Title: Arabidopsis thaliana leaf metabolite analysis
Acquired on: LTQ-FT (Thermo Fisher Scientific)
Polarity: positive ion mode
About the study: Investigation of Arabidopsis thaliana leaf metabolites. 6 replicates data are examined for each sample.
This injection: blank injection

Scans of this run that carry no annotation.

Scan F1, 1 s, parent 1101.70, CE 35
339.17/49
485.29/124
486.24/88
504.28/37
514.29/29
536.36/29
598.32/26
607.30/94
632.28/41
647.30/206
648.31/30
665.28/999
666.22/77
745.38/42
834.34/53
859.38/50
891.66/67
892.41/114
988.41/28
1043.37/390
1083.53/255
1084.70/77

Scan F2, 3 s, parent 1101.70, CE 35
339.25/45
391.40/24
485.34/110
486.30/75
504.31/42
514.34/26
536.32/29
607.32/87
632.35/44
647.34/202
648.39/24
665.32/999
666.25/57
745.36/38
834.38/40
859.35/40
891.42/40
892.38/135
988.43/29
1043.39/350
1083.53/250
1084.63/46

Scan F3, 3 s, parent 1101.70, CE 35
339.22/58
391.34/26
485.34/138
486.27/82
504.27/38
514.23/24
536.29/31
607.33/101
632.31/42
647.32/214
648.37/39
665.26/999
666.22/70
745.33/38
834.35/48
859.40/41
891.41/51
892.37/145
970.49/25
1043.38/420
1083.55/245
1084.58/65

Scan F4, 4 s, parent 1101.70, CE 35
339.26/47
391.38/24
485.37/115
486.32/81
504.27/37
514.31/25
536.28/30
598.37/23
607.36/89
632.37/45
647.35/200
665.34/999
666.35/50
745.30/35
834.37/37
859.45/32
891.48/59
892.40/123
988.47/24
1043.41/349
1083.60/233
1084.57/44

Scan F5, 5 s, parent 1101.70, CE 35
339.13/46
391.19/24
485.31/122
486.24/80
504.31/37
514.35/22
536.21/34
607.29/88
632.30/36
647.29/206
665.29/999
666.31/45
745.29/39
834.51/43
859.42/45
891.37/47
892.37/150
970.51/22
988.55/24
1043.39/397
1083.54/243
1084.64/53

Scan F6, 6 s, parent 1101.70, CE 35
339.12/51
485.33/144
486.22/94
504.36/31
536.21/29
607.28/81
632.32/39
647.20/219
648.26/63
665.26/999
666.41/204
745.28/38
833.65/38
834.50/56
859.57/30
891.58/62
892.42/142
988.44/34
1043.38/393
1044.58/51
1083.57/212
1084.53/119

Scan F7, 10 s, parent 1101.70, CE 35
339.24/48
391.24/24
485.35/112
486.31/74
504.30/40
514.25/27
536.29/31
598.38/23
607.35/89
632.34/48
647.32/205
665.30/999
666.30/42
745.35/42
834.40/43
859.40/38
891.49/60
892.37/123
988.45/24
1043.40/383
1083.56/249
1084.59/37

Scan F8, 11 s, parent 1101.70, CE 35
339.16/44
391.22/34
485.27/137
486.28/85
504.11/38
536.29/38
607.43/64
632.41/42
637.40/38
647.29/226
648.28/72
665.28/999
666.39/247
745.34/45
746.25/42
834.35/76
892.35/119
971.75/39
1043.42/284
1044.48/96
1083.52/221
1084.71/159

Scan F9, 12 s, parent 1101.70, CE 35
339.26/52
485.38/133
486.34/99
504.26/39
598.38/26
607.41/90
632.39/34
647.30/226
648.36/43
665.34/999
666.26/139
745.35/33
834.42/27
859.32/26
891.39/45
892.40/95
970.45/33
988.51/25
1043.38/209
1044.52/60
1083.62/211
1084.60/73

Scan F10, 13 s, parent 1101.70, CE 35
339.14/88
391.24/31
485.31/182
486.28/105
504.18/52
514.44/38
607.16/113
608.22/31
632.17/56
647.28/233
648.29/80
665.27/999
666.28/301
745.45/50
834.05/39
859.44/57
891.44/31
892.33/123
1043.39/308
1044.56/78
1083.55/234
1084.52/125

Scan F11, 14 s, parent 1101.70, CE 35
339.13/68
391.38/41
485.33/212
486.16/196
487.22/47
504.32/51
514.15/29
598.36/58
607.38/133
632.41/40
647.30/173
648.35/106
665.25/999
666.39/211
730.73/42
745.15/59
892.39/169
893.34/30
1043.33/455
1044.33/74
1083.57/173
1084.53/212

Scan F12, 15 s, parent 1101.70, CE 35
392.34/29
485.19/78
537.55/30
598.39/34
608.36/27
633.13/25
647.31/135
648.40/72
665.30/999
666.18/198
724.01/32
745.40/80
833.98/26
859.65/33
892.36/149
893.38/40
914.03/28
1043.41/345
1044.45/201
1074.01/84
1083.47/260
1084.56/164

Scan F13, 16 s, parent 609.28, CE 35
192.17/23
195.04/126
224.24/43
236.22/81
365.18/106
366.20/34
368.20/80
380.18/30
395.23/238
396.22/83
397.22/912
398.28/226
404.18/26
413.26/29
434.13/34
436.13/112
437.08/22
448.17/999
449.28/211
577.21/221
578.27/77
592.25/34

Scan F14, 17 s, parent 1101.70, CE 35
339.34/63
485.28/198
486.24/107
504.32/51
514.32/40
607.44/131
632.24/37
647.23/214
648.25/145
665.29/999
666.31/284
745.45/47
746.34/31
834.32/75
891.45/34
892.41/96
893.35/49
988.46/51
1043.49/304
1044.35/117
1083.50/206
1084.55/132

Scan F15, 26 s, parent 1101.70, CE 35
339.30/45
391.27/35
485.28/145
486.25/92
504.21/35
536.27/34
598.38/27
607.27/96
632.27/42
647.32/191
648.41/58
665.25/999
666.33/136
745.34/35
834.38/49
859.40/37
891.43/45
892.35/141
1043.44/383
1044.46/45
1083.55/206
1084.70/98

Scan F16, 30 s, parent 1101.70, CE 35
339.17/46
391.24/27
485.27/125
486.31/92
504.30/35
514.21/27
536.22/30
607.33/79
632.39/46
647.30/213
648.28/29
665.30/999
666.29/64
745.35/34
834.44/52
859.52/35
891.41/48
892.36/144
970.45/29
1043.37/418
1083.59/257
1084.68/68

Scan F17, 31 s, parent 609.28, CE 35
174.19/22
195.12/139
224.12/31
236.15/77
363.26/22
365.19/127
366.28/48
368.15/91
380.31/27
395.22/262
396.31/83
397.21/833
398.30/223
434.19/21
436.13/137
437.24/30
448.21/999
449.18/210
577.20/217
578.26/75
591.24/30
592.19/45

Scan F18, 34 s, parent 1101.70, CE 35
339.17/69
485.27/130
486.22/119
504.23/68
514.26/38
536.38/29
607.27/117
608.32/47
632.21/41
647.26/215
648.36/73
665.28/999
666.33/304
834.32/45
859.37/32
891.64/90
892.42/119
970.44/36
1043.43/391
1044.51/93
1083.53/220
1084.64/134

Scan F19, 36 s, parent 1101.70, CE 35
339.17/63
485.25/63
486.31/135
504.14/39
514.43/46
607.21/105
632.26/51
647.25/199
648.37/62
665.26/999
666.35/274
745.08/37
834.10/43
859.53/30
874.43/28
891.35/65
892.47/125
893.46/29
1043.48/399
1044.45/198
1083.58/177
1084.73/119

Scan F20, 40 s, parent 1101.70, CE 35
339.19/47
391.16/27
485.27/133
486.23/91
504.17/34
514.21/33
607.28/101
632.31/38
647.33/214
648.30/62
665.25/999
666.22/207
745.31/38
834.29/66
859.31/54
891.39/50
892.37/145
988.50/24
1043.36/406
1044.40/50
1083.51/237
1084.69/97

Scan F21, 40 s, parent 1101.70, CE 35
339.15/54
391.22/31
485.26/129
486.24/89
504.23/44
536.24/34
598.35/30
607.33/94
632.43/45
647.28/231
648.30/38
665.31/999
666.28/112
745.33/33
834.38/35
859.54/34
891.43/50
892.38/159
1043.39/420
1044.40/29
1083.57/253
1084.56/75

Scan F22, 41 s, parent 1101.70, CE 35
339.13/53
391.21/26
485.32/122
486.38/109
504.21/36
514.23/43
598.29/30
607.29/95
632.38/30
647.32/182
648.34/76
665.26/999
666.30/265
745.27/61
834.33/50
859.51/35
891.36/71
892.37/149
1043.38/368
1044.44/94
1083.62/213
1084.65/111

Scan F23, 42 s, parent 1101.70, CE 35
339.23/57
391.28/31
485.25/142
486.18/60
504.22/28
514.23/34
607.26/85
632.25/46
637.21/28
647.24/181
648.23/60
665.29/999
666.39/210
834.22/35
859.43/32
891.65/45
892.37/130
988.48/32
1043.40/359
1044.47/89
1083.54/192
1084.56/91

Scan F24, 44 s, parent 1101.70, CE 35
339.27/43
391.32/37
485.27/119
486.23/108
504.35/40
514.24/31
536.31/35
607.28/95
632.32/37
647.27/222
648.28/63
665.32/999
666.36/196
834.34/49
859.38/34
891.52/71
892.38/125
988.53/31
1043.39/348
1044.41/44
1083.50/245
1084.62/108

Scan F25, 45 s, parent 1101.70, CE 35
339.18/44
391.27/24
485.32/120
486.30/78
504.29/42
514.28/24
536.25/30
598.32/25
607.37/99
632.32/43
647.28/211
665.33/999
666.26/59
745.38/36
834.34/43
859.34/44
891.42/47
892.38/140
988.46/28
1043.43/377
1083.55/250
1084.58/44

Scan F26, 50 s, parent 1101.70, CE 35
339.22/63
391.25/30
485.30/117
486.23/106
504.20/32
536.37/35
598.28/53
607.22/103
632.35/44
647.26/209
648.24/70
665.25/999
666.38/230
834.13/60
891.47/30
892.31/118
893.46/33
988.45/41
1043.38/353
1044.47/60
1083.56/202
1084.52/107

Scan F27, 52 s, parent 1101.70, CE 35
339.30/59
485.28/120
486.23/105
504.25/29
514.27/33
598.37/29
607.27/90
632.35/52
647.28/218
648.27/55
665.31/999
666.38/248
745.35/30
834.40/35
859.43/50
891.43/39
892.35/122
988.49/32
1043.39/361
1044.50/69
1083.55/260
1084.56/124

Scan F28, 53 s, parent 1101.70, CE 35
339.29/51
391.31/30
485.40/155
486.28/84
504.18/46
514.21/34
536.35/32
607.26/80
632.36/35
647.36/205
648.40/48
665.26/999
666.26/181
745.26/33
834.30/58
859.31/40
891.55/56
892.41/156
1043.41/356
1044.46/53
1083.56/213
1084.69/121

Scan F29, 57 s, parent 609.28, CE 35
174.29/25
195.06/126
236.21/74
336.17/26
363.29/26
365.28/108
366.22/36
368.20/89
395.18/245
396.17/64
397.17/908
398.28/189
413.22/22
434.11/44
436.09/137
437.17/29
448.13/999
449.22/218
577.21/217
578.29/81
591.21/24
592.27/29

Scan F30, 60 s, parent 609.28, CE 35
195.19/129
224.29/27
236.26/51
336.25/23
363.16/30
365.18/120
366.25/44
368.28/70
379.48/20
395.20/285
396.45/100
397.21/794
398.28/223
434.21/39
436.09/145
437.27/37
448.17/999
449.25/243
577.26/228
578.28/87
591.32/33
592.34/39

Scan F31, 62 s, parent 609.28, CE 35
195.21/121
224.16/27
236.22/75
348.23/21
363.21/22
365.25/121
366.23/46
368.21/114
380.21/24
395.19/269
396.40/112
397.22/892
398.30/214
434.16/29
436.19/119
437.26/22
448.18/999
449.18/220
577.26/217
578.26/71
591.22/31
592.21/35

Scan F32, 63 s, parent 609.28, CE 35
195.12/124
224.16/20
236.19/58
237.17/18
336.21/19
365.24/99
366.29/53
368.22/130
369.22/20
380.15/24
395.25/229
396.43/107
397.22/912
398.29/247
434.29/19
436.29/100
437.28/29
448.15/999
449.30/193
577.28/192
578.19/57
592.27/35

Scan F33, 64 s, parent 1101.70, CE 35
339.20/46
485.28/131
486.26/73
504.27/45
514.39/27
536.27/30
598.30/25
607.34/102
632.31/45
647.29/190
665.36/999
666.34/51
745.35/36
833.57/22
834.35/36
859.38/41
891.65/72
892.42/125
988.59/31
1043.43/376
1083.58/261
1084.65/45

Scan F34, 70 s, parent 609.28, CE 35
174.26/25
195.21/141
236.27/69
336.13/18
348.32/20
363.34/23
365.18/86
366.18/35
368.14/100
395.25/294
396.37/106
397.27/882
398.34/213
434.23/27
435.44/21
436.30/101
437.32/28
448.20/999
449.23/200
577.30/220
578.16/59
592.22/37

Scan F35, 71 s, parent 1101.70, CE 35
339.22/46
485.23/108
486.28/99
504.37/35
598.30/37
607.33/96
632.38/51
647.25/232
648.29/53
665.28/999
666.35/236
745.40/40
834.41/58
859.32/41
891.33/33
892.41/139
893.39/41
989.49/33
1043.41/308
1044.40/111
1083.52/219
1084.46/88

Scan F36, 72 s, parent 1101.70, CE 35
339.35/38
391.34/24
485.27/110
486.22/73
504.24/32
536.24/30
607.31/98
632.24/34
647.26/181
648.23/57
665.25/999
666.35/197
745.25/32
834.28/43
859.44/46
891.50/57
892.40/140
971.45/25
1043.41/308
1044.42/62
1083.53/247
1084.49/115

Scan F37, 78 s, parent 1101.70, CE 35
339.28/53
485.31/146
486.23/100
504.27/46
536.29/27
607.26/87
632.26/54
647.26/239
648.34/52
665.25/999
666.25/161
745.33/28
834.29/50
859.32/36
891.41/52
892.32/115
970.37/28
988.44/31
1043.41/391
1044.64/39
1083.63/246
1084.65/79

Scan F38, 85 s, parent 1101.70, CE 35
339.20/50
391.38/22
485.35/123
486.26/74
504.30/42
514.22/25
536.25/25
598.34/26
607.36/89
632.33/48
647.32/202
665.25/999
666.34/43
745.36/39
834.40/49
859.35/42
891.40/47
892.39/135
988.39/25
1043.43/396
1083.52/257
1084.58/43

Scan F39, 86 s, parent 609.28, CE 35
174.22/37
191.97/25
195.13/143
236.14/76
336.24/24
348.35/27
365.29/159
366.37/35
368.18/172
369.25/32
395.15/254
396.39/169
397.19/874
398.26/249
434.26/25
436.23/107
448.10/999
449.20/340
577.23/266
578.20/117
592.30/33
593.27/26

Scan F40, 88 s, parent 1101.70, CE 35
339.26/49
391.34/28
485.38/128
486.27/84
504.31/40
514.30/27
536.36/26
598.34/28
607.36/96
632.39/44
647.34/228
665.32/999
666.30/55
745.33/39
834.36/42
859.36/35
891.61/66
892.43/134
988.43/26
1043.41/402
1083.51/272
1084.70/52

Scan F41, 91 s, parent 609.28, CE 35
195.06/150
224.30/22
236.16/93
336.29/20
363.20/29
365.17/96
366.13/28
368.14/86
369.05/24
395.11/268
396.25/36
397.24/874
398.20/166
413.33/24
436.20/164
437.28/29
448.20/999
449.34/193
577.31/253
578.32/50
591.34/22
592.31/31

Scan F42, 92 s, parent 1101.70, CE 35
339.19/49
485.34/118
486.27/81
504.30/36
514.31/23
536.27/26
607.37/90
632.37/46
647.34/212
648.36/25
665.25/999
666.29/35
745.39/39
834.34/50
859.56/34
891.56/55
892.40/121
970.51/25
988.43/25
1043.39/390
1083.64/241
1084.58/42

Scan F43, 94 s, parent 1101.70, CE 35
485.46/377
514.49/218
665.08/433
666.34/999
1042.99/408
1044.57/851

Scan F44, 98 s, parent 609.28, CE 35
195.14/143
236.26/66
348.34/29
363.26/25
365.20/120
366.29/38
368.18/87
369.17/27
395.20/263
396.14/76
397.21/870
398.21/211
413.20/20
434.21/30
436.08/111
437.16/24
448.15/999
449.19/258
577.28/213
578.30/72
591.22/30
592.38/22

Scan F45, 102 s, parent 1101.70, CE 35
339.18/65
391.16/33
485.28/110
486.32/86
504.29/40
607.21/101
632.26/57
647.27/233
648.35/64
665.20/999
666.33/310
745.45/46
834.38/34
874.17/29
891.40/44
892.34/140
893.36/32
1043.34/380
1044.36/165
1073.39/34
1083.63/195
1084.64/112

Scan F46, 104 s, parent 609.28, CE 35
195.11/142
236.20/75
337.24/22
348.14/22
363.28/25
365.20/121
366.14/44
368.23/101
395.22/284
396.45/126
397.21/941
398.21/228
413.32/24
434.13/24
436.07/142
437.23/31
448.18/999
449.18/258
577.22/240
578.33/89
591.22/31
592.23/25

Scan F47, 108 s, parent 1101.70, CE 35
339.20/28
485.15/60
486.19/107
504.13/66
514.15/36
536.29/42
598.21/32
607.18/101
608.34/36
647.31/163
648.40/87
665.29/999
666.20/265
834.26/51
891.18/30
892.34/149
893.34/69
971.30/25
1043.41/368
1044.50/98
1083.57/252
1084.53/83

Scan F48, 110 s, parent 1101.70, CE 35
339.12/54
391.28/54
485.16/126
486.18/87
504.21/36
514.28/44
536.24/31
607.29/87
633.37/32
647.37/206
648.33/105
665.23/999
666.41/301
834.34/34
859.41/33
875.42/35
892.35/122
989.32/34
1043.44/411
1044.58/63
1083.41/167
1084.52/175

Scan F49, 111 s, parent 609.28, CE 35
195.18/120
224.15/24
236.17/50
363.23/30
365.17/111
366.10/31
368.28/77
395.20/275
396.43/110
397.21/858
398.26/172
413.27/21
434.22/26
436.08/127
437.15/34
448.18/999
449.18/187
575.36/19
577.24/177
578.33/67
591.15/40
592.17/25

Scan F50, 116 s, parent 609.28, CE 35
195.20/147
236.15/77
348.05/25
363.32/30
365.32/119
366.30/50
368.17/107
369.25/24
380.24/24
395.23/259
396.50/132
397.21/874
398.33/206
404.15/24
434.17/30
436.16/122
448.16/999
449.19/193
577.20/211
578.32/69
591.33/33
592.34/32

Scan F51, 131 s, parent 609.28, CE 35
195.15/118
224.23/24
236.19/51
348.25/33
363.14/24
364.54/25
365.25/79
366.30/65
368.24/104
395.27/248
396.25/66
397.25/853
398.21/265
436.17/187
437.29/24
448.20/999
449.18/277
577.19/269
578.22/105
591.40/35
592.17/55
593.36/25

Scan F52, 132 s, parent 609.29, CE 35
195.17/130
224.28/23
236.15/77
333.24/18
363.11/26
365.22/110
366.22/35
368.14/148
369.18/24
395.22/293
396.42/115
397.22/952
398.18/216
434.28/34
436.16/138
437.26/32
448.20/999
449.31/239
577.27/248
578.18/68
591.15/19
592.19/43

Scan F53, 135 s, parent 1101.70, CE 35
339.21/36
485.30/118
486.30/96
536.06/54
607.25/100
632.27/50
647.29/185
648.35/59
665.22/999
666.23/362
667.37/69
745.38/31
834.36/36
859.46/41
891.31/41
892.35/135
893.29/75
1043.42/301
1044.45/173
1083.50/189
1084.59/100
1085.56/40

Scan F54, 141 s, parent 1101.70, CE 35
358.28/43
456.06/46
485.90/41
486.51/73
504.28/47
607.50/57
632.76/77
647.52/399
649.95/109
665.25/999
666.47/291
776.95/46
779.42/54
860.72/40
875.13/139
892.48/176
971.02/111
988.18/72
1043.47/361
1083.16/95
1083.94/227
1084.62/120

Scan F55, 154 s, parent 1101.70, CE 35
339.24/42
391.31/28
485.26/109
486.20/83
487.24/28
504.23/41
536.25/36
607.31/83
632.35/40
647.31/208
648.37/62
665.29/999
666.37/232
745.37/40
834.39/44
859.36/39
891.31/46
892.33/140
1043.38/308
1044.53/88
1083.55/274
1084.74/98

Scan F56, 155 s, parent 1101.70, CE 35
339.23/48
391.25/23
485.31/129
486.26/77
504.29/32
514.24/29
536.30/34
598.38/25
607.37/93
632.45/40
647.33/200
665.29/999
666.24/46
745.37/42
833.64/28
834.41/37
859.46/31
891.40/53
892.33/132
1043.39/384
1083.54/271
1084.54/40

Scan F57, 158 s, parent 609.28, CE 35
174.22/23
192.20/27
195.22/145
224.20/24
236.14/81
363.22/29
365.22/115
366.28/38
368.16/87
380.22/21
395.25/319
396.55/140
397.29/836
398.33/189
434.25/21
436.17/145
448.21/999
449.29/200
577.23/227
578.33/74
591.20/33
592.32/49

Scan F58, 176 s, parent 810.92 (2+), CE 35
538.28/36
666.05/108
680.03/563
680.98/108
722.64/95
723.67/44
727.73/66
736.60/999
737.51/183
788.05/204
788.93/49
792.76/41
793.57/78
802.00/58
994.36/37
1065.47/61
1066.56/51
1164.61/197
1165.60/102
1166.66/33
1221.59/69
1222.62/42

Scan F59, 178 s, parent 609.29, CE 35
195.13/149
236.15/77
336.22/29
348.13/24
363.34/33
365.20/115
366.29/52
368.17/109
395.21/246
396.21/85
397.23/910
398.31/258
404.08/20
434.18/20
436.15/155
437.14/23
448.20/999
449.23/228
577.27/234
578.34/73
591.33/29
592.26/43

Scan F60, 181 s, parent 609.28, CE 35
174.09/27
195.11/130
236.22/60
363.22/29
365.19/105
366.25/35
368.07/110
369.17/19
395.15/243
396.44/123
397.22/823
398.23/206
434.20/46
436.18/140
437.25/36
448.16/999
449.20/206
560.33/20
577.21/223
578.33/74
591.15/21
592.23/20

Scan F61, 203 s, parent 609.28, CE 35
195.10/112
224.28/21
236.14/57
336.26/23
348.17/20
365.32/111
366.34/40
368.21/112
369.24/20
395.18/262
396.43/101
397.22/856
398.27/218
434.15/31
436.14/127
437.17/25
448.17/999
449.19/241
577.26/220
578.32/87
591.28/25
592.13/31

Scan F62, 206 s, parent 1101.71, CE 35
339.30/49
485.29/132
486.26/71
504.31/37
514.27/26
536.23/27
607.35/90
632.29/47
647.34/201
648.39/24
665.27/999
666.26/41
745.37/39
834.34/45
859.46/37
891.64/68
892.42/124
970.48/29
988.41/28
1043.41/400
1083.55/254
1084.62/45

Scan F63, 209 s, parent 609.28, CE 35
195.17/118
224.13/41
236.16/88
365.29/73
366.19/26
368.22/122
369.32/18
380.20/18
395.19/204
396.16/71
397.23/999
398.29/219
413.15/24
434.31/44
436.23/98
437.19/20
448.19/977
449.29/215
577.27/172
578.33/84
591.34/31
592.30/31
